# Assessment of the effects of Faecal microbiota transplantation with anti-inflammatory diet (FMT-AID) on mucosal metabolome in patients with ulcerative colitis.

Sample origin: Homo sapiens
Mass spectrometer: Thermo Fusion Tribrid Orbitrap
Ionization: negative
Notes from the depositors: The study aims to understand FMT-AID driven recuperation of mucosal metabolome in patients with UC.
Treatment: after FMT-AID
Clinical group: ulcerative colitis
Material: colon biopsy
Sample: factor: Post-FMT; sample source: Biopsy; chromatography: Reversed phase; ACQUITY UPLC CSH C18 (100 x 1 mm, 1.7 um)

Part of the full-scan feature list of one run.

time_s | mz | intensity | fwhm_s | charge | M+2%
264 | 265.004 | 1.8e4 | 11 | - | -
264 | 480.030 | 1.8e4 | 7 | - | -
264 | 433.071 | 1.7e4 | 7 | - | -
264 | 284.066 | 1.5e4 | 9 | - | -
264 | 278.052 | 1.4e4 | 11 | - | -
264 | 85.029 | 1.3e4 | 16 | - | -
264 | 270.146 | 1.3e4 | 9 | - | -
264 | 447.210 | 1.3e4 | 13 | - | -
264 | 346.064 | 1.2e4 | 9 | - | -
264 | 306.999 | 1.2e4 | 9 | - | -
264 | 651.311 | 1.1e4 | 7 | - | -
264 | 348.087 | 1.0e4 | 9 | - | -
264 | 389.168 | 9.9e3 | 11 | - | -
264 | 436.022 | 9.5e3 | 9 | - | -
264 | 137.991 | 7.3e3 | 9 | - | -
264 | 155.071 | 7.2e3 | 37 | - | -
264 | 237.917 | 7.2e3 | 18 | - | -
264 | 372.189 | 7.1e3 | 9 | - | -
265 | 609.108 | 5.1e4 | 9 | 1 | -
265 | 437.583 | 4.6e4 | 7 | 2 | -
265 | 192.034 | 2.6e4 | 11 | - | -
265 | 404.982 | 2.5e4 | 14 | - | -
265 | 65.236 | 2.4e4 | 7 | - | -
265 | 314.136 | 1.9e4 | 7 | - | -
265 | 399.151 | 1.5e4 | 7 | - | -
265 | 460.242 | 1.3e4 | 11 | - | -
265 | 236.093 | 1.2e4 | 20 | - | -
265 | 125.024 | 1.2e4 | 416 | - | -
265 | 355.199 | 1.2e4 | 11 | - | -
265 | 141.056 | 1.1e4 | 446 | - | -
265 | 472.970 | 1.1e4 | 11 | - | -
265 | 360.956 | 1.0e4 | 11 | - | -
265 | 677.096 | 9.8e3 | 9 | - | -
265 | 184.993 | 9.6e3 | 174 | - | -
265 | 173.045 | 9.5e3 | 52 | - | -
265 | 430.195 | 9.5e3 | 13 | - | -
267 | 639.119 | 6.1e4 | 7 | - | -
267 | 190.018 | 4.9e4 | 23 | - | -
267 | 655.114 | 3.9e4 | 9 | - | -
267 | 445.580 | 3.7e4 | 9 | 2 | -
267 | 296.100 | 3.3e4 | 16 | - | -
267 | 300.182 | 3.1e4 | 9 | - | -
267 | 190.051 | 2.3e4 | 7 | - | -
267 | 89.026 | 1.8e4 | 34 | - | -
267 | 174.056 | 1.8e4 | 7 | - | -
267 | 357.178 | 1.3e4 | 14 | - | -
267 | 114.056 | 8.1e3 | 45 | - | -
267 | 161.026 | 6.6e3 | 29 | - | -
269 | 91.013 | 4.3e4 | 18 | - | -
269 | 395.007 | 3.9e4 | 7 | - | -
269 | 285.107 | 2.8e4 | 14 | - | -
269 | 418.013 | 2.6e4 | 7 | - | -
269 | 218.046 | 1.9e4 | 7 | - | -
269 | 497.102 | 1.2e4 | 16 | - | -
269 | 116.942 | 8.5e3 | 43 | - | -
269 | 143.935 | 7.2e3 | 62 | - | -
269 | 76.012 | 7.0e3 | 13 | - | -
269 | 320.052 | 6.9e3 | 20 | - | -
271 | 366.131 | 9.0e4 | 9 | 1 | -
271 | 422.026 | 8.8e4 | 7 | - | -
271 | 298.070 | 7.4e4 | 73 | - | -
271 | 462.221 | 1.9e4 | 13 | - | -
271 | 409.137 | 1.4e4 | 9 | - | -
271 | 659.147 | 9.0e3 | 7 | - | -
273 | 294.113 | 6.0e4 | 9 | - | -
273 | 90.994 | 4.4e4 | 62 | - | -
273 | 91.014 | 4.1e4 | 13 | - | -
273 | 374.157 | 2.1e4 | 13 | - | -
273 | 165.042 | 2.0e4 | 7 | - | -
273 | 300.157 | 1.6e4 | 9 | - | -
273 | 112.040 | 1.5e4 | 73 | - | -
273 | 227.894 | 9.0e3 | 155 | - | -
273 | 116.914 | 8.3e3 | 107 | - | -
273 | 195.989 | 7.9e3 | 50 | - | -
273 | 221.082 | 7.7e3 | 16 | - | -
273 | 649.082 | 5.7e3 | 7 | - | -
274 | 278.115 | 7.9e4 | 9 | - | -
274 | 287.089 | 7.5e4 | 9 | - | -
274 | 247.112 | 3.5e4 | 11 | - | -
274 | 304.079 | 2.5e4 | 9 | - | -
274 | 269.060 | 2.3e4 | 7 | - | -
274 | 277.060 | 2.0e4 | 7 | - | -
274 | 241.083 | 2.0e4 | 9 | - | -
274 | 162.934 | 1.1e4 | 45 | - | -
274 | 219.078 | 9.7e3 | 9 | - | -
274 | 301.152 | 7.8e3 | 9 | - | -
274 | 111.045 | 6.4e3 | 18 | - | -
276 | 259.130 | 7.5e4 | 11 | - | -
276 | 648.225 | 4.3e4 | 9 | - | -
276 | 284.162 | 2.0e4 | 7 | - | -
276 | 673.080 | 1.5e4 | 48 | - | -
276 | 281.112 | 1.1e4 | 9 | - | -
276 | 188.093 | 1.1e4 | 7 | - | -
276 | 205.933 | 9.9e3 | 105 | - | -
276 | 174.960 | 7.3e3 | 9 | - | -
278 | 271.076 | 4.6e4 | 7 | - | -
278 | 369.131 | 4.0e4 | 9 | - | -
278 | 164.035 | 4.0e4 | 11 | - | -
278 | 414.273 | 3.3e4 | 12 | - | -
278 | 205.072 | 2.7e4 | 380 | - | -
278 | 436.173 | 2.4e4 | 7 | - | -
278 | 217.065 | 1.7e4 | 7 | - | -
278 | 440.288 | 1.7e4 | 7 | - | -
278 | 431.179 | 1.5e4 | 9 | - | -
278 | 352.854 | 1.3e4 | 107 | - | -
278 | 460.108 | 9.3e3 | 48 | - | -
278 | 262.912 | 7.4e3 | 11 | - | -
278 | 277.877 | 6.5e3 | 25 | - | -
278 | 90.908 | 6.2e3 | 44 | - | -
280 | 293.114 | 9.7e4 | 9 | - | -
280 | 326.125 | 8.7e4 | 11 | 1 | -
280 | 595.142 | 4.8e4 | 11 | - | -
280 | 430.153 | 3.8e4 | 7 | - | -
280 | 258.146 | 2.6e4 | 14 | - | -
280 | 299.064 | 2.5e4 | 9 | - | -
280 | 752.359 | 2.4e4 | 9 | - | -
280 | 365.884 | 1.9e4 | 149 | - | -
280 | 324.109 | 1.8e4 | 18 | - | -
280 | 633.087 | 1.3e4 | 55 | - | -
280 | 212.998 | 1.2e4 | 128 | - | -
280 | 233.947 | 1.1e4 | 172 | - | -
280 | 342.167 | 1.1e4 | 7 | - | -
280 | 403.184 | 9.9e3 | 18 | - | -
281 | 809.381 | 5.5e4 | 9 | 1 | -
281 | 269.112 | 2.8e4 | 11 | - | -
281 | 611.137 | 2.5e4 | 16 | - | -
281 | 328.152 | 1.3e4 | 14 | - | -
281 | 197.902 | 1.3e4 | 121 | - | -
281 | 244.029 | 1.2e4 | 14 | - | -
281 | 458.262 | 1.1e4 | 7 | - | -
281 | 150.026 | 7.4e3 | 14 | - | -
281 | 173.118 | 7.4e3 | 52 | - | -
281 | 327.859 | 6.7e3 | 20 | - | -
283 | 225.088 | 3.8e4 | 9 | - | -
283 | 281.078 | 2.8e4 | 12 | - | -
283 | 332.031 | 2.7e4 | 12 | - | -
283 | 448.184 | 2.5e4 | 7 | - | -
283 | 323.084 | 2.2e4 | 12 | - | -
283 | 241.883 | 2.1e4 | 116 | - | -
283 | 314.172 | 2.0e4 | 7 | - | -
283 | 142.925 | 1.2e4 | 256 | - | -
283 | 287.034 | 9.2e3 | 9 | - | -
283 | 378.134 | 9.0e3 | 9 | - | -
283 | 208.933 | 8.9e3 | 34 | - | -
283 | 161.082 | 8.4e3 | 9 | - | -
283 | 477.566 | 6.6e3 | 18 | - | -
285 | 309.109 | 7.6e4 | 7 | 1 | -
285 | 279.135 | 5.8e4 | 12 | 1 | -
285 | 267.074 | 3.1e4 | 9 | - | -
285 | 257.914 | 2.7e4 | 174 | - | -
285 | 317.067 | 2.5e4 | 12 | - | -
285 | 272.087 | 1.9e4 | 11 | - | -
285 | 488.273 | 1.7e4 | 12 | - | -
285 | 502.216 | 1.5e4 | 11 | - | -
285 | 346.162 | 1.5e4 | 11 | - | -
285 | 359.194 | 1.3e4 | 7 | - | -
285 | 385.054 | 1.2e4 | 9 | - | -
285 | 315.168 | 9.3e3 | 11 | - | -
285 | 524.248 | 8.7e3 | 7 | - | -
285 | 286.908 | 8.7e3 | 44 | - | -
285 | 387.189 | 8.4e3 | 7 | - | -
285 | 187.942 | 6.7e3 | 46 | - | -
287 | 449.588 | 3.6e4 | 21 | 2 | -
287 | 423.002 | 2.2e4 | 55 | - | -
287 | 353.147 | 1.9e4 | 7 | - | -
287 | 640.103 | 1.5e4 | 27 | - | -
287 | 275.919 | 1.4e4 | 146 | - | -
287 | 331.163 | 1.0e4 | 14 | - | -
287 | 444.210 | 9.5e3 | 21 | - | -
287 | 291.865 | 9.4e3 | 130 | - | -
287 | 194.990 | 9.0e3 | 66 | - | -
287 | 314.136 | 8.6e3 | 7 | - | -
287 | 403.879 | 7.2e3 | 41 | - | -
289 | 221.093 | 5.6e4 | 9 | - | -
289 | 416.215 | 4.7e4 | 9 | - | -
289 | 651.300 | 3.7e4 | 9 | - | -
289 | 235.109 | 3.4e4 | 9 | - | -
289 | 531.315 | 2.8e4 | 9 | - | -
289 | 339.120 | 1.4e4 | 9 | - | -
289 | 299.123 | 1.3e4 | 11 | - | -
289 | 245.097 | 1.1e4 | 12 | - | -
289 | 299.919 | 8.2e3 | 37 | - | -
290 | 374.157 | 6.8e4 | 7 | - | -
290 | 467.226 | 2.9e4 | 11 | - | -
290 | 284.991 | 1.6e4 | 201 | - | -
290 | 447.210 | 1.4e4 | 21 | - | -
290 | 238.997 | 8.9e3 | 132 | - | -
290 | 208.934 | 8.6e3 | 27 | - | -
290 | 112.004 | 8.0e3 | 55 | - | -
290 | 175.061 | 7.8e3 | 12 | - | -
290 | 241.892 | 7.3e3 | 11 | - | -
292 | 380.146 | 4.4e4 | 7 | - | -
292 | 281.112 | 3.9e4 | 11 | - | -
292 | 454.231 | 3.5e4 | 9 | - | -
292 | 146.923 | 3.2e4 | 37 | - | -
292 | 368.169 | 2.2e4 | 7 | - | -
292 | 300.182 | 2.1e4 | 7 | - | -
292 | 516.268 | 1.2e4 | 7 | - | -
292 | 304.152 | 1.2e4 | 9 | - | -
292 | 676.093 | 7.2e3 | 12 | - | -
294 | 91.013 | 4.9e4 | 23 | - | -
294 | 457.586 | 4.4e4 | 41 | 2 | -
294 | 303.914 | 3.8e4 | 174 | - | -
294 | 227.104 | 3.6e4 | 11 | - | -
294 | 112.999 | 2.6e4 | 20 | - | -
294 | 690.320 | 2.2e4 | 7 | - | -
294 | 779.289 | 2.2e4 | 7 | - | -
294 | 267.096 | 2.1e4 | 7 | - | -
294 | 89.034 | 1.5e4 | 60 | - | -
294 | 116.942 | 8.9e3 | 36 | - | -
294 | 150.980 | 8.1e3 | 69 | - | -
294 | 201.113 | 7.4e3 | 18 | - | -
294 | 221.082 | 7.1e3 | 82 | - | -
296 | 286.091 | 7.4e4 | 9 | - | -
296 | 277.120 | 5.6e4 | 11 | - | -
296 | 464.250 | 2.7e4 | 7 | - | -
296 | 359.157 | 2.2e4 | 11 | - | -
296 | 318.029 | 1.9e4 | 7 | - | -
296 | 281.099 | 1.8e4 | 7 | - | -
296 | 364.152 | 1.7e4 | 7 | - | -
296 | 154.975 | 1.7e4 | 78 | - | -
296 | 440.215 | 1.7e4 | 7 | - | -
296 | 318.111 | 1.5e4 | 18 | - | -
296 | 478.242 | 1.2e4 | 7 | - | -
296 | 412.220 | 1.2e4 | 7 | - | -
296 | 207.087 | 1.2e4 | 7 | - | -
296 | 89.015 | 1.1e4 | 11 | - | -
296 | 550.092 | 1.0e4 | 50 | - | -
296 | 252.904 | 8.1e3 | 46 | - | -
296 | 421.884 | 7.8e3 | 44 | - | -
296 | 139.004 | 7.8e3 | 55 | - | -
296 | 148.939 | 6.5e3 | 37 | - | -
297 | 473.237 | 2.9e4 | 11 | - | -
297 | 438.075 | 2.1e4 | 44 | - | -
297 | 469.242 | 1.9e4 | 9 | - | -
297 | 385.173 | 1.8e4 | 9 | - | -
297 | 254.080 | 1.6e4 | 7 | - | -
297 | 449.179 | 1.5e4 | 7 | - | -
297 | 272.162 | 1.3e4 | 18 | - | -
297 | 360.178 | 1.2e4 | 11 | - | -
297 | 219.078 | 1.1e4 | 11 | - | -
297 | 262.912 | 8.9e3 | 30 | - | -
297 | 476.072 | 8.3e3 | 61 | - | -
297 | 433.872 | 8.2e3 | 21 | - | -
297 | 495.174 | 7.5e3 | 7 | - | -
299 | 330.077 | 7.6e4 | 11 | 1 | -
299 | 206.046 | 2.6e4 | 7 | - | -
299 | 275.089 | 2.1e4 | 7 | - | -
299 | 275.880 | 2.1e4 | 165 | - | -
299 | 261.851 | 1.4e4 | 103 | - | -
299 | 240.903 | 8.6e3 | 53 | - | -
299 | 352.059 | 7.4e3 | 7 | - | -
301 | 387.225 | 2.3e4 | 7 | - | -
301 | 570.290 | 2.0e4 | 7 | - | -
301 | 214.049 | 1.5e4 | 346 | - | -
301 | 429.199 | 1.5e4 | 11 | - | -
301 | 328.904 | 1.3e4 | 52 | - | -
301 | 562.120 | 1.2e4 | 7 | - | -
301 | 244.130 | 1.1e4 | 9 | - | -
301 | 137.991 | 6.1e3 | 27 | - | -
301 | 127.004 | 5.9e3 | 34 | - | -
301 | 154.996 | 5.7e3 | 18 | - | -
303 | 489.184 | 3.4e4 | 7 | - | -
303 | 314.172 | 1.2e4 | 7 | - | -
303 | 291.884 | 1.1e4 | 167 | - | -
303 | 332.147 | 1.1e4 | 14 | - | -
303 | 184.062 | 1.0e4 | 327 | - | -
303 | 402.200 | 9.3e3 | 37 | - | -
303 | 369.861 | 8.9e3 | 44 | - | -
303 | 237.930 | 8.7e3 | 135 | - | -
303 | 331.163 | 8.2e3 | 7 | - | -
303 | 359.871 | 8.2e3 | 156 | - | -
303 | 146.046 | 6.8e3 | 25 | - | -
303 | 232.945 | 6.6e3 | 14 | - | -
303 | 230.013 | 6.5e3 | 9 | - | -
303 | 215.093 | 6.2e3 | 11 | - | -
305 | 229.156 | 4.1e4 | 9 | - | -
305 | 353.896 | 2.3e4 | 153 | - | -
305 | 628.070 | 1.9e4 | 130 | - | -
305 | 231.045 | 1.5e4 | 11 | - | -
305 | 314.136 | 1.2e4 | 12 | - | -
305 | 375.878 | 1.2e4 | 55 | - | -
305 | 384.936 | 1.1e4 | 52 | - | -
305 | 417.199 | 1.1e4 | 25 | - | -
305 | 161.082 | 1.0e4 | 18 | - | -
305 | 508.877 | 8.9e3 | 36 | - | -
305 | 401.204 | 8.7e3 | 14 | - | -
305 | 286.970 | 8.5e3 | 43 | - | -
305 | 185.057 | 7.8e3 | 7 | - | -
305 | 150.983 | 6.6e3 | 14 | - | -
306 | 549.088 | 4.4e4 | 57 | - | -
306 | 376.067 | 2.6e4 | 53 | - | -
306 | 335.136 | 2.6e4 | 23 | - | -
306 | 222.985 | 1.7e4 | 149 | - | -
306 | 424.220 | 1.6e4 | 7 | - | -
306 | 727.400 | 1.6e4 | 7 | - | -
306 | 330.167 | 1.5e4 | 7 | - | -
306 | 371.194 | 1.5e4 | 9 | - | -
306 | 497.569 | 9.7e3 | 27 | - | -
306 | 588.076 | 9.5e3 | 185 | - | -
306 | 157.901 | 9.4e3 | 44 | - | -
306 | 416.215 | 8.8e3 | 7 | - | -
306 | 514.894 | 8.0e3 | 25 | - | -
306 | 143.935 | 7.6e3 | 37 | - | -
306 | 225.017 | 7.5e3 | 87 | - | -
306 | 171.947 | 7.3e3 | 12 | - | -
306 | 241.892 | 6.3e3 | 11 | - | -
306 | 309.870 | 6.2e3 | 21 | - | -
308 | 146.923 | 2.9e4 | 16 | - | -
308 | 307.891 | 2.0e4 | 146 | - | -
308 | 318.167 | 1.4e4 | 12 | - | -
308 | 315.168 | 9.9e3 | 12 | - | -
308 | 375.189 | 7.9e3 | 12 | - | -
308 | 238.932 | 7.3e3 | 23 | - | -
308 | 336.891 | 7.3e3 | 46 | - | -
308 | 337.888 | 7.3e3 | 21 | - | -
308 | 259.934 | 7.0e3 | 37 | - | -
308 | 316.532 | 6.9e3 | 12 | - | -
308 | 327.859 | 5.9e3 | 16 | - | -
310 | 415.231 | 9.7e4 | 9 | - | -
310 | 588.110 | 9.4e4 | 57 | 1 | -
310 | 319.091 | 2.5e4 | 11 | - | -
310 | 392.158 | 2.2e4 | 20 | - | -
310 | 343.130 | 1.3e4 | 7 | - | -
310 | 89.026 | 1.2e4 | 9 | - | -
310 | 154.051 | 1.1e4 | 348 | - | -
310 | 147.066 | 9.1e3 | 20 | - | -
312 | 278.115 | 6.5e4 | 9 | - | -
312 | 288.157 | 4.0e4 | 14 | - | -
312 | 176.039 | 4.0e4 | 11 | - | -
312 | 332.125 | 3.3e4 | 7 | - | -
312 | 449.168 | 2.0e4 | 7 | - | -
312 | 118.933 | 1.4e4 | 473 | - | -
312 | 126.020 | 1.1e4 | 481 | - | -
312 | 562.227 | 8.9e3 | 12 | - | -
312 | 168.991 | 8.2e3 | 36 | - | -
312 | 437.849 | 7.8e3 | 36 | - | -
312 | 215.922 | 6.8e3 | 14 | - | -
313 | 189.077 | 2.4e4 | 9 | - | -
313 | 688.389 | 1.6e4 | 7 | - | -
313 | 304.526 | 1.4e4 | 110 | - | -
313 | 236.927 | 9.9e3 | 171 | - | -
313 | 416.179 | 8.3e3 | 7 | - | -
315 | 382.101 | 5.3e4 | 11 | - | -
315 | 667.093 | 3.6e4 | 128 | - | -
315 | 345.178 | 2.9e4 | 20 | - | -
315 | 373.173 | 2.8e4 | 16 | - | -
315 | 372.189 | 9.1e3 | 12 | - | -
315 | 222.950 | 9.0e3 | 80 | - | -
315 | 156.030 | 8.8e3 | 21 | - | -
315 | 316.888 | 8.6e3 | 23 | - | -
315 | 237.908 | 7.5e3 | 64 | - | -
317 | 316.152 | 4.6e4 | 11 | - | -
317 | 185.043 | 4.1e4 | 7 | - | -
317 | 439.220 | 2.8e4 | 7 | - | -
317 | 365.147 | 1.4e4 | 23 | - | -
317 | 175.061 | 1.3e4 | 18 | - | -
317 | 159.103 | 8.8e3 | 185 | - | -
317 | 289.934 | 8.3e3 | 23 | - | -
317 | 277.877 | 7.4e3 | 18 | - | -
317 | 162.982 | 6.5e3 | 27 | - | -
319 | 422.168 | 3.1e4 | 9 | - | -
319 | 306.071 | 2.3e4 | 9 | - | -
319 | 351.051 | 1.8e4 | 7 | - | -
319 | 357.068 | 1.5e4 | 9 | - | -
319 | 366.016 | 1.3e4 | 9 | - | -
319 | 321.019 | 1.3e4 | 7 | - | -
319 | 292.131 | 1.2e4 | 9 | - | -
319 | 123.045 | 8.1e3 | 7 | - | -
321 | 346.162 | 2.9e4 | 20 | - | -
321 | 167.032 | 2.6e4 | 9 | - | -
321 | 330.204 | 2.2e4 | 11 | - | -
321 | 213.038 | 2.1e4 | 7 | - | -
321 | 389.204 | 1.8e4 | 12 | - | -
321 | 324.037 | 1.1e4 | 69 | - | -
321 | 162.934 | 9.6e3 | 12 | - | -
321 | 175.098 | 7.8e3 | 9 | - | -
322 | 229.156 | 6.9e4 | 11 | - | -
322 | 612.348 | 6.1e4 | 7 | 1 | -
322 | 531.242 | 3.6e4 | 7 | - | -
322 | 326.047 | 3.0e4 | 7 | - | -
322 | 612.270 | 2.5e4 | 7 | - | -
322 | 748.867 | 2.2e4 | 7 | - | -
322 | 124.040 | 1.9e4 | 414 | - | -
322 | 623.244 | 1.4e4 | 7 | - | -
322 | 509.200 | 1.1e4 | 7 | - | -
322 | 189.034 | 9.9e3 | 50 | - | -
322 | 95.025 | 8.6e3 | 144 | - | -
322 | 180.912 | 8.6e3 | 153 | - | -
322 | 115.004 | 7.2e3 | 27 | - | -
322 | 190.888 | 6.6e3 | 37 | - | -
322 | 201.077 | 6.2e3 | 12 | - | -
324 | 333.041 | 9.4e4 | 9 | 1 | -
324 | 407.194 | 5.5e4 | 9 | - | -
324 | 394.011 | 4.7e4 | 9 | - | -
324 | 91.013 | 4.4e4 | 14 | - | -
324 | 429.155 | 3.7e4 | 7 | - | -
324 | 298.141 | 3.7e4 | 9 | - | -
324 | 348.005 | 3.5e4 | 7 | - | -
324 | 401.028 | 3.1e4 | 7 | - | -
